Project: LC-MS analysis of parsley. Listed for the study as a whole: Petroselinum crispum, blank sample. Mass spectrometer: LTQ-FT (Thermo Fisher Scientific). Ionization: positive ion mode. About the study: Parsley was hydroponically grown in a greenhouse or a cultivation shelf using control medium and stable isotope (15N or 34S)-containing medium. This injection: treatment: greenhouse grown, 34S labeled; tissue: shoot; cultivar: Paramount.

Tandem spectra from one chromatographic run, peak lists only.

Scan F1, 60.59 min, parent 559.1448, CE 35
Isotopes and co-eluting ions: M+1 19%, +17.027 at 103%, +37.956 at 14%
197.1892	15
283.1591	17
311.2699	29
367.3047	18
418.9354	13
477.2606	48
478.5201	23
513.1409	26
523.2292	14
531.4781	13
540.4634	28
541.2039	100
549.7609	39
550.3629	17

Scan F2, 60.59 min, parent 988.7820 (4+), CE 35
859.7421	17
905.6549	42
909.5270	40
910.5364	23
1068.4526	100
1069.3070	46
1070.6681	16
1117.9229	41
1119.0096	37
1174.3743	19
1175.2988	27
1203.2910	45
1204.1931	16
1357.9852	18

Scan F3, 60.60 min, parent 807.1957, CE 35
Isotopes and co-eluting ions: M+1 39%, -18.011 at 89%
271.2901	44
301.2404	70
457.0554	37
519.2262	77
541.1347	73
576.9966	70
594.9993	59
619.5223	37
644.7159	38
661.8533	40
751.2226	77
763.5774	36
788.1271	52
788.9927	100

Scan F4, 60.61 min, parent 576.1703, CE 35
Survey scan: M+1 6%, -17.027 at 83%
212.8491	4
278.8655	4
313.0637	4
375.2455	5
394.9253	100
440.2893	7
456.0139	3
463.0887	3
487.4617	3
500.0779	4
557.0982	8
558.2798	38

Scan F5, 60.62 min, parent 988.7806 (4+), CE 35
859.5974	22
860.6609	23
905.4233	34
909.4430	39
910.2345	23
1068.2590	100
1069.0743	24
1117.7188	92
1118.6616	26
1175.1323	32
1202.3347	30
1203.2628	34
1238.4659	15
1357.5165	25

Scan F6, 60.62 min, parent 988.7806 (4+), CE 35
860.5906	58
905.4498	68
910.0062	72
1068.0225	50
1068.8600	100
1069.6282	54
1117.5840	52
1118.4392	77
1119.1573	57
1174.9009	42
1202.4747	40
1203.1384	52
1203.8132	62
1358.1503	77

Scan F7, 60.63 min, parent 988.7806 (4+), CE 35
859.7111	31
904.9915	43
905.6906	28
909.2196	24
1067.4883	47
1068.3340	100
1069.0858	28
1116.9506	30
1117.7373	78
1174.3135	30
1201.9539	30
1202.7869	89
1238.4668	25
1357.0768	32

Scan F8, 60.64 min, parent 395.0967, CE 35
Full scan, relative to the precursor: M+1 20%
119.1137	5
147.0326	100
165.0589	4
231.0755	22
273.0471	3
291.1916	8
335.1255	3
376.2343	5
377.1961	24

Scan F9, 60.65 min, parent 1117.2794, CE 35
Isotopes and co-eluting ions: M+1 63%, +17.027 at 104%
591.0281	14
591.8776	31
649.1266	45
659.5570	17
696.3448	36
705.3348	100
825.0681	24
968.0575	21
999.3828	19
1018.4739	36
1020.4628	52
1056.9708	75
1064.7627	22
1095.7703	49

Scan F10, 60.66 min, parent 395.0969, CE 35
119.0050	4
147.0504	100
165.0216	4
231.0217	17
273.0551	3
291.0675	8
376.4253	8
377.3322	26

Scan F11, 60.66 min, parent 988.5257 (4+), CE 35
774.3873	19
860.5215	27
905.5792	69
909.9961	54
1067.8522	76
1068.7207	85
1117.0696	32
1117.8876	100
1175.0417	22
1202.9213	92
1203.7167	28
1240.4656	24
1357.4855	45
1358.2550	29

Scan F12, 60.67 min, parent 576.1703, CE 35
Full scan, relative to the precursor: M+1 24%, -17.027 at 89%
229.1896	11
376.9960	8
382.1726	11
394.3849	13
395.1072	100
410.2827	8
443.3464	9
494.9714	19
500.9147	9
510.3745	8
517.1716	8
530.2333	10
544.6789	13
558.4088	46

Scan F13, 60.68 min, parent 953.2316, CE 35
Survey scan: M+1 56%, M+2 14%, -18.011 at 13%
395.0605	85
395.9152	100
637.0810	83
644.2004	96
669.5330	65
703.6773	73
789.8920	45
791.2886	39
792.5039	93
796.4373	36
803.4107	31
815.1685	28
834.1473	64
878.1808	42

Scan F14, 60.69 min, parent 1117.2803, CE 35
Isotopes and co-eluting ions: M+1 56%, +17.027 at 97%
555.4734	20
581.4377	24
592.3232	24
634.8101	39
639.4102	28
648.9030	23
695.3298	21
705.7249	100
859.5444	60
860.5153	21
883.5813	20
884.5112	31
917.3875	36
1073.3060	25

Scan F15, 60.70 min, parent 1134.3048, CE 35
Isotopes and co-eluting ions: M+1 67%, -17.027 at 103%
453.6647	22
685.6998	18
717.6674	33
736.7168	35
834.8571	100
893.3080	58
972.7344	47
1048.4797	18
1090.3969	27
1116.3606	20

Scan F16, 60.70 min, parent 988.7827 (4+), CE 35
774.4471	46
859.8329	43
905.2030	100
908.9735	75
910.2173	38
1067.8774	99
1068.7292	72
1070.2605	35
1116.8047	34
1117.6987	80
1173.7317	38
1202.8735	68
1203.7769	36
1357.4702	49

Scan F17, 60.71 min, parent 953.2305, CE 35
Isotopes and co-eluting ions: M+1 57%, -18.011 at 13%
387.2136	41
395.1450	42
396.2754	33
479.3361	58
573.2866	36
574.6297	84
590.2490	36
623.7881	100
626.2175	63
687.4688	38
792.6796	70
867.9454	60
909.9155	39
935.5975	77

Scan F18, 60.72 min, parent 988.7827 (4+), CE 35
802.5923	23
859.3936	25
905.2660	82
908.7488	26
909.6255	21
1066.9292	28
1068.0942	100
1117.4839	77
1173.4421	22
1174.2847	24
1201.9482	24
1202.7939	74
1238.4160	30
1357.0358	46

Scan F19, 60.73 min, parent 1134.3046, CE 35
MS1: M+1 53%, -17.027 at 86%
515.5382	62
634.5544	100
706.2921	85
728.5313	39
840.5665	33
1040.4441	53
1088.6460	32

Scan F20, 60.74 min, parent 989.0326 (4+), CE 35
803.6584	29
859.4679	38
905.1821	59
908.7642	59
909.6053	34
1067.4578	70
1068.1874	62
1117.3602	100
1117.9794	38
1173.3367	28
1201.7888	54
1202.6782	100
1356.4574	39
1357.4135	48

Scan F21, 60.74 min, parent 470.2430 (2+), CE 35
176.9646	5
262.2888	17
263.1623	31
379.4198	7
380.1046	17
389.0374	100
426.1528	6
451.7956	13
452.5019	10
461.0560	8
542.2491	6
543.3138	14
776.4178	14
777.4573	15

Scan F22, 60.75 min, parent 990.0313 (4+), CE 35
860.6145	28
905.8431	86
909.6597	41
910.5377	34
1067.9823	43
1068.6031	60
1069.3081	100
1117.7859	36
1118.8215	58
1203.3879	47
1204.1382	38
1240.3887	27
1357.9415	34
1358.7607	24

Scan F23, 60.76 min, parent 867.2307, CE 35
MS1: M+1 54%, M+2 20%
322.9193	12
419.2560	46
462.8464	12
487.0542	12
580.8660	24
615.2267	17
691.4998	46
719.4893	12
735.4140	15
808.0516	10
825.5182	79
830.3047	12
835.1631	21
849.2690	100

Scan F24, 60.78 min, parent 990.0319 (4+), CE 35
860.4082	27
906.1382	48
909.2749	28
910.1802	36
1068.1787	50
1069.1879	100
1117.9520	39
1118.7820	60
1174.7937	24
1202.9017	34
1203.5564	46
1204.2528	28
1357.7487	26
1358.6473	41

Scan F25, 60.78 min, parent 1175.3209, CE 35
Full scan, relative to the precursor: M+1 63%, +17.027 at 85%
607.2827	100
653.5579	22
659.4554	17
721.5928	17
780.7672	24
861.9835	24
924.8900	27
1089.0599	32
1091.2827	17
1130.9365	21
1157.1465	23

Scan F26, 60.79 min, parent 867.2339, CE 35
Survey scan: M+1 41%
271.1169	31
353.1776	29
493.2919	34
597.3372	33
619.4199	32
627.3359	41
691.3854	100
713.4666	45
781.2585	82
805.0829	47
823.3788	28
835.2995	31
848.3964	71
849.0634	29

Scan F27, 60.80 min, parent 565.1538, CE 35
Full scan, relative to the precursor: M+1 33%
271.0558	100
403.1863	5
433.0295	47
482.7229	3
547.3832	3

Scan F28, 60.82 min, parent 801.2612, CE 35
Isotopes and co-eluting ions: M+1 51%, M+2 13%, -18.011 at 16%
286.0503	12
287.0693	7
301.0955	100
302.1727	79
632.3239	3
674.6295	3
784.0944	26

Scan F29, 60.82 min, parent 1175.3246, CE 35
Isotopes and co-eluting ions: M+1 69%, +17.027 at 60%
419.0679	18
656.4471	22
709.7225	56
726.6441	25
845.1412	31
892.6052	14
994.4380	31
995.1777	14
1012.3124	100
1013.4476	21
1045.7430	22
1133.8799	53
1158.0862	18

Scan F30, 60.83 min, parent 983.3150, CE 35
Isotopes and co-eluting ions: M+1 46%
367.1573	16
403.2947	15
443.4031	12
474.5136	12
519.0553	100
577.5378	7
581.3264	13
705.3821	10
717.1055	19
735.1833	45
777.1948	16
779.0414	13
819.3315	53
891.5724	10

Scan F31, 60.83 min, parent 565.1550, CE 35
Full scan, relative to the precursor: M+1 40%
271.1387	100
403.0996	3
433.0815	40

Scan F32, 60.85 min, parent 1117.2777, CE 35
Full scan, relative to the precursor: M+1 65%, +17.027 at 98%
486.2811	45
536.1334	39
592.2868	87
703.9399	64
740.2551	72
799.6613	58
861.0947	43
866.5138	28
919.3455	55
954.2150	37
966.6986	62
1022.1144	36
1035.3688	100
1081.3510	35

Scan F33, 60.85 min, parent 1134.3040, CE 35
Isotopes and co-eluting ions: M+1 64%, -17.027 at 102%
514.6802	89
638.3942	31
775.9359	38
825.7787	24
842.8346	66
931.3660	48
973.6326	36
1116.3647	100

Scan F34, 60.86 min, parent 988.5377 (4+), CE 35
860.6797	31
906.1919	49
910.2825	52
1068.3608	35
1069.3015	100
1070.3032	21
1118.4421	49
1119.3561	40
1175.1318	20
1203.8937	71
1204.7206	16
1240.5068	20
1358.1176	29
1358.7814	17

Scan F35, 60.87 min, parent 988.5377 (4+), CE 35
826.4943	49
859.3475	47
904.6675	34
905.3578	72
908.7424	37
1067.3149	100
1068.2358	75
1116.3745	29
1117.1359	60
1117.8715	29
1173.6337	31
1201.9592	70
1202.6036	31
1357.6080	26

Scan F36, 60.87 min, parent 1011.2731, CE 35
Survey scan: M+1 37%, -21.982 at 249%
439.3394	7
519.1342	7
556.2959	9
579.1346	6
599.0920	17
620.4863	6
686.3839	9
773.1801	7
784.8049	10
863.4323	7
909.6145	10
967.4359	100
992.5115	7
993.3577	9

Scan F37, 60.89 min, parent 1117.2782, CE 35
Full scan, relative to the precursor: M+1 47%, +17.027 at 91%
437.8191	66
599.3832	24
640.5757	30
648.1348	28
697.0133	42
705.8126	65
832.4156	30
867.5880	18
956.7330	72
959.2262	19
1068.4446	60
1099.2747	100

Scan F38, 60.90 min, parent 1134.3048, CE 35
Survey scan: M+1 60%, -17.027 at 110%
443.4572	58
546.5905	31
613.2417	42
836.5900	53
970.9686	47
981.0638	39
989.7046	37
1023.3518	34
1075.8190	45
1090.2379	100
1116.8604	39

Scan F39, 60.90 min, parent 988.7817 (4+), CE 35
826.2219	31
859.5099	34
904.9142	68
908.9498	61
909.7623	33
1067.0842	68
1067.9504	100
1070.0253	22
1116.6250	77
1117.6121	34
1202.4766	43
1238.5603	25
1356.5475	21
1357.3387	32

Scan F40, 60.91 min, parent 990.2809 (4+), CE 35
905.8033	56
906.5670	41
910.1598	78
1068.4348	55
1069.3921	100
1070.2590	40
1118.2083	49
1118.9817	40
1119.6593	32
1203.3407	75
1204.2463	57
1240.5415	27
1357.8735	35
1358.8346	47

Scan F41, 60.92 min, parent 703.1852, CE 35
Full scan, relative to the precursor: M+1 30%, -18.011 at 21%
264.8259	24
395.1860	71
397.0031	24
455.0764	39
490.9155	100
505.0251	19
539.1353	17
540.6694	35
621.8325	34
657.0949	34
659.3716	51
667.2327	17
671.5427	19
685.2336	66

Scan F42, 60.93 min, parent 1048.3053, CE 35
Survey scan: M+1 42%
457.3052	25
530.2876	24
635.5345	52
642.1958	31
680.4531	28
728.0112	19
745.3141	26
747.4669	18
832.4309	16
866.7228	23
885.3461	100
1002.0651	15
1015.4817	15
1028.7466	50

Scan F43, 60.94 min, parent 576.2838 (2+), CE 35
395.0693	5
430.8019	4
494.4885	63
495.3148	100
987.4299	7
988.6546	7
989.4789	17

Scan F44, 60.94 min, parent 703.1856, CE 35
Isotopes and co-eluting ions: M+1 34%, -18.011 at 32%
322.8986	21
328.1046	22
452.6895	25
455.0010	24
473.3002	28
491.0295	100
539.0834	27
540.6439	21
568.2628	20
569.7713	44
604.8557	17
684.1804	46
684.9476	64
687.9332	21

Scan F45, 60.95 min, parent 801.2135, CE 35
286.1628	9
301.0519	100
783.3240	3

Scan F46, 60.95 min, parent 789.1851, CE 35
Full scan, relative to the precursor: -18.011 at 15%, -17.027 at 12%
271.0406	39
285.2161	21
395.0491	100
519.2635	17
541.1013	59
549.2318	32
558.9821	45
576.9286	51
685.4064	17
707.6743	16
753.0599	56
770.2864	29
771.3489	21
779.4627	27

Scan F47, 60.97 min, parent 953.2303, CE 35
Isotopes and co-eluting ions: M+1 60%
394.9011	39
419.2410	55
667.4398	56
700.3085	47
702.8808	66
704.9311	40
791.2983	70
811.5672	54
821.1227	100
824.6310	81
877.0425	52
932.5565	34
934.4485	49
935.5159	58

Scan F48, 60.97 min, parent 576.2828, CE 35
395.0207	6
430.8149	5
486.3364	4
494.5604	94
495.2756	100
495.9141	7

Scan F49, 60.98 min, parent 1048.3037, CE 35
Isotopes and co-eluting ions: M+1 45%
484.3475	100
519.2626	43
649.5958	56
723.2836	69
774.4406	43
797.2094	48
831.7997	47
853.4396	79
854.2809	38
885.2936	83
900.1445	38
962.3252	76
968.2588	40
994.2734	79

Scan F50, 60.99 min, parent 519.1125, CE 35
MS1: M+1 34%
271.0487	100
433.1167	22
475.0889	4
500.9985	3

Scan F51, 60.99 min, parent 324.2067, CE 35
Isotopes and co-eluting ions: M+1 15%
268.1714	100

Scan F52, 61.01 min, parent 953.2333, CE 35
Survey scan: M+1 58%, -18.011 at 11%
377.1458	62
395.4213	62
436.9094	72
442.9328	40
541.2282	43
583.6663	49
615.2159	44
629.4618	38
673.7078	49
803.2572	75
867.2023	100
878.5730	64
935.4725	42
936.6409	72

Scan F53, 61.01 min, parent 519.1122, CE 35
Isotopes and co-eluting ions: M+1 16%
271.0491	100
433.0369	22
475.1332	3

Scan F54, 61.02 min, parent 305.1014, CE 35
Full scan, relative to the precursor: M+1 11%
203.0394	100

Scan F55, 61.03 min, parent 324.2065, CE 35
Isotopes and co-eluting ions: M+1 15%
212.1168	3
268.1180	100

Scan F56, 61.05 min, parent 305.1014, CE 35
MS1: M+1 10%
202.9623	100

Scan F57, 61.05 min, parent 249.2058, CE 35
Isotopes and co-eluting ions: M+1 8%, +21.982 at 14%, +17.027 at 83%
101.0004	5
114.8812	31
116.9118	9
172.9924	100
175.0657	8
193.1655	5
203.0702	3
231.0021	15

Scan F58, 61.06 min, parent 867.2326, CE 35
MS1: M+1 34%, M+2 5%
343.2550	35
377.8004	36
434.1598	32
687.4046	52
719.9794	30
733.3497	95
734.3874	90
781.1934	34
786.6096	59
824.6201	38
839.4230	43
840.6039	54
849.8140	100
850.6546	30

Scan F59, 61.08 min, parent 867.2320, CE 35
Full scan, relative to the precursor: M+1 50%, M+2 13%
272.2353	77
442.3224	80
473.4478	71
530.3974	63
550.6664	60
553.2529	66
573.4399	100
585.3932	86
706.6779	66
733.4561	85
816.8772	57
823.8340	63
849.7706	66
850.4064	66

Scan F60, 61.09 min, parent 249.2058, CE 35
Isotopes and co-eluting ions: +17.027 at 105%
100.8920	3
115.0369	21
116.9147	12
133.0658	3
173.0125	100
174.8994	5
193.1624	5
203.1272	3
231.0278	19
